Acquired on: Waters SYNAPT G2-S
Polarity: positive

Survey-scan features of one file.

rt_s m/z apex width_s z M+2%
230 448.251 1.7e3 38 - -
230 220.133 1.6e3 30 - -
230 836.233 1.5e3 106 - -
230 125.071 1.3e3 38 - -
230 634.192 1.3e3 30 - -
233 478.292 8.9e3 30 1 -
233 476.277 2.6e3 43 - -
233 137.059 2.3e3 26 - -
233 629.356 2.2e3 16 - -
233 808.510 2.0e3 56 - -
233 394.149 1.8e3 26 - -
233 337.275 1.8e3 92 - -
233 460.282 1.7e3 33 - -
233 501.281 1.6e3 63 - -
233 522.264 1.5e3 46 - -
233 612.289 1.4e3 33 - -
233 668.140 1.1e3 21 - -
238 436.281 8.4e3 30 1 -
238 796.523 4.9e3 25 - -
238 844.523 4.1e3 25 - -
238 114.067 3.5e3 16 - -
238 516.246 3.1e3 26 - -
238 650.167 2.8e3 42 - -
238 546.292 2.7e3 51 - -
238 288.217 2.3e3 16 - -
238 532.335 2.0e3 21 - -
238 708.126 1.9e3 25 - -
238 724.099 1.8e3 30 - -
238 652.164 1.7e3 25 - -
238 822.531 1.6e3 26 - -
238 537.165 1.6e3 170 - -
238 506.263 1.5e3 21 - -
242 483.247 7.2e3 25 - -
242 499.221 6.3e3 25 - -
242 548.310 5.9e3 25 - -
242 431.275 5.6e3 30 - -
242 547.221 5.2e3 21 - -
242 343.044 4.8e3 26 - -
242 586.314 4.5e3 38 - -
242 487.279 4.5e3 30 - -
242 507.248 4.3e3 21 - -
242 585.315 4.2e3 38 - -
242 523.221 3.6e3 21 - -
242 798.315 3.5e3 21 - -
242 527.093 3.2e3 21 - -
242 588.340 2.6e3 26 - -
242 445.234 2.5e3 16 - -
242 280.096 2.4e3 257 - -
242 320.988 2.4e3 21 - -
242 576.345 2.1e3 35 - -
242 726.097 1.7e3 26 - -
242 688.198 1.6e3 131 - -
242 533.340 1.1e3 73 - -
242 430.089 1.0e3 56 - -
242 346.311 9.3e2 38 - -
246 563.220 9.1e3 33 1 -
246 503.254 5.2e3 30 1 -
246 531.247 5.1e3 21 - -
246 166.073 3.6e3 30 - -
246 305.015 2.5e3 21 - -
246 548.273 2.4e3 51 - -
246 221.085 1.4e3 169 - -
246 539.389 1.1e3 21 - -
246 519.262 1.1e3 30 - -
246 247.184 1.1e3 30 - -
251 522.271 2.2e3 42 - -
251 783.567 1.9e3 47 - -
251 540.365 1.8e3 21 - -
251 705.123 1.6e3 33 - -
251 112.051 1.6e3 21 - -
251 580.233 1.4e3 51 - -
251 274.128 1.3e3 21 - -
255 632.404 8.2e3 17 - -
255 413.265 7.9e3 38 - -
255 538.243 4.4e3 22 1 -
255 500.293 3.6e3 30 - -
255 613.307 2.3e3 26 - -
255 541.283 2.0e3 80 - -
255 215.143 1.5e3 22 - -
255 463.140 1.4e3 38 - -
255 396.259 1.3e3 26 - -
255 348.325 1.0e3 35 - -
259 179.085 5.6e3 26 - -
259 420.220 4.8e3 33 1 -
259 295.205 4.7e3 26 - -
259 411.229 4.6e3 26 1 -
259 254.117 3.6e3 35 - -
259 142.078 3.3e3 30 - -
259 228.147 3.2e3 26 - -
259 194.109 3.0e3 26 - -
259 444.255 2.5e3 30 - -
259 167.086 2.3e3 33 - -
259 249.163 2.1e3 22 - -
259 193.100 1.9e3 30 - -
259 408.219 1.9e3 38 - -
259 156.093 1.8e3 33 - -
259 431.241 1.7e3 33 - -
259 265.194 1.5e3 21 - -
259 180.090 1.4e3 21 - -
259 185.096 1.3e3 68 - -
